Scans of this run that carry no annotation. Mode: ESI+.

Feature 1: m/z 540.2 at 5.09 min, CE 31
strong (>30%): 507.2 521.3 522.4 523.1
medium (5-30%): 463.2 465.1 481.3 494.8 496.6 508.5 510.7 512.4 515.8 524.2

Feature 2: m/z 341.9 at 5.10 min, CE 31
strong (>30%): 325.0
medium (5-30%): 309.1 323.3
weak (<5%): 239.0 295.3 310.4

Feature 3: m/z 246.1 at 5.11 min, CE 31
strong (>30%): 227.1 228.2 229.1
medium (5-30%): 84.2 156.1 199.1 200.1 201.1 203.0 213.1 215.1 217.1 218.1 237.5

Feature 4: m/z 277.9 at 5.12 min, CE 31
strong (>30%): 201.2 219.0 235.1 241.2 259.2 260.1
medium (5-30%): 202.1 217.1 221.2 231.1 234.4 245.1 246.0 249.2

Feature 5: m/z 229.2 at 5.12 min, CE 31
strong (>30%): 155.1
medium (5-30%): 154.3 172.9
weak (<5%): 109.2 137.2

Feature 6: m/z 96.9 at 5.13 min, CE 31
strong (>30%): 55.1 69.1
medium (5-30%): 79.3 96.8
weak (<5%): 67.2

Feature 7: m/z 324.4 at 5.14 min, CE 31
strong (>30%): 100.1 305.4 306.3
medium (5-30%): 113.1 221.2 239.2 244.2 261.2 262.2 280.3 286.4 287.3 288.3 307.3

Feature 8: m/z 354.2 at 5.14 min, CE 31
strong (>30%): 103.1 174.9
medium (5-30%): 336.6
weak (<5%): 335.5

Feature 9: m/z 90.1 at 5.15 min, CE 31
strong (>30%): 62.1 72.1
medium (5-30%): 60.5 61.4 73.2

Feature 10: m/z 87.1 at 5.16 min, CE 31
strong (>30%): 55.2 69.2
medium (5-30%): 57.2
weak (<5%): 87.2

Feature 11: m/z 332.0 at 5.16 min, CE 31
strong (>30%): 297.1
weak (<5%): 299.1 313.2 315.0

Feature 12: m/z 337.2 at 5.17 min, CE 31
strong (>30%): 263.2 305.0 319.0 320.2
medium (5-30%): 197.1 265.4 291.1 293.1 306.0 309.0 317.6 318.3 322.5 337.1

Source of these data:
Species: Rattus norvegicus
Instrument: Thermo Q Exactive Orbitrap
Method: positive mode, reversed phase C18-PFP
Material: brain tissue
Run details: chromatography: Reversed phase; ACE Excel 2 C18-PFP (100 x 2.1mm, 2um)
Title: Cocaine administration and withdrawal
Accession: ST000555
